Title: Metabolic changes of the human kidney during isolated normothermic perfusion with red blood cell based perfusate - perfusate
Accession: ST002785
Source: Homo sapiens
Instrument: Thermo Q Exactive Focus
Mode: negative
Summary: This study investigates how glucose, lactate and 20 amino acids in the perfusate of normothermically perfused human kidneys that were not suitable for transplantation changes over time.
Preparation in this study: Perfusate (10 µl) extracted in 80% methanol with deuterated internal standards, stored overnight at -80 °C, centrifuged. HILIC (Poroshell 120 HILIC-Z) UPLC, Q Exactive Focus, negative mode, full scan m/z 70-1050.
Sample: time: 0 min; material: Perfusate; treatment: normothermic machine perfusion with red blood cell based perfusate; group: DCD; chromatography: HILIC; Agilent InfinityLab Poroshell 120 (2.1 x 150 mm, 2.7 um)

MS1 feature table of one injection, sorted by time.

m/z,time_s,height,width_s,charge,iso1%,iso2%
71.014,474,2.7e5,2,-,-,-
131.035,474,2.0e5,58,-,-,-
114.028,474,4.4e4,53,-,-,-
284.049,474,1.7e5,80,-,-,-
161.935,475,3.8e4,27,-,-,-
119.070,475,3.3e4,13,-,-,-
149.045,476,2.2e5,51,-,-,-
243.045,476,4.4e4,32,-,-,-
72.993,476,3.7e4,51,-,-,-
125.900,476,3.4e4,3,-,-,-
159.939,477,1.2e5,131,-,-,-
129.019,477,3.9e4,16,-,-,-
89.002,477,3.1e4,12,-,-,-
71.014,477,2.6e5,1,-,-,-
181.138,477,1.1e5,9,-,-,-
362.138,478,5.7e4,30,-,-,-
217.135,478,3.0e4,7,-,-,-
549.184,478,3.6e4,22,-,-,-
102.028,478,3.5e4,52,-,-,-
85.029,479,9.0e4,62,-,-,-
156.912,479,6.5e4,91,-,-,-
167.083,479,4.3e4,45,-,-,-
375.168,479,3.5e4,26,-,-,-
125.900,479,4.5e4,2,-,-,-
124.066,479,6.4e4,52,-,-,-
383.116,479,3.5e4,31,-,-,-
293.176,480,3.8e4,12,-,-,-
245.114,480,3.6e4,46,-,-,-
71.014,481,2.8e5,3,-,-,-
270.063,481,4.8e4,32,-,-,-
125.900,482,4.7e4,3,-,-,-
186.045,482,9.7e4,1,-,-,-
98.967,482,6.6e4,2,-,-,-
71.014,483,2.7e5,2,-,-,-
119.001,483,3.6e4,7,-,-,-
118.927,484,4.1e4,42,-,-,-
181.007,484,1.4e5,4,-,-,-
273.108,484,3.2e4,16,-,-,-
216.963,485,3.9e4,14,-,-,-
350.103,485,3.8e4,10,-,-,-
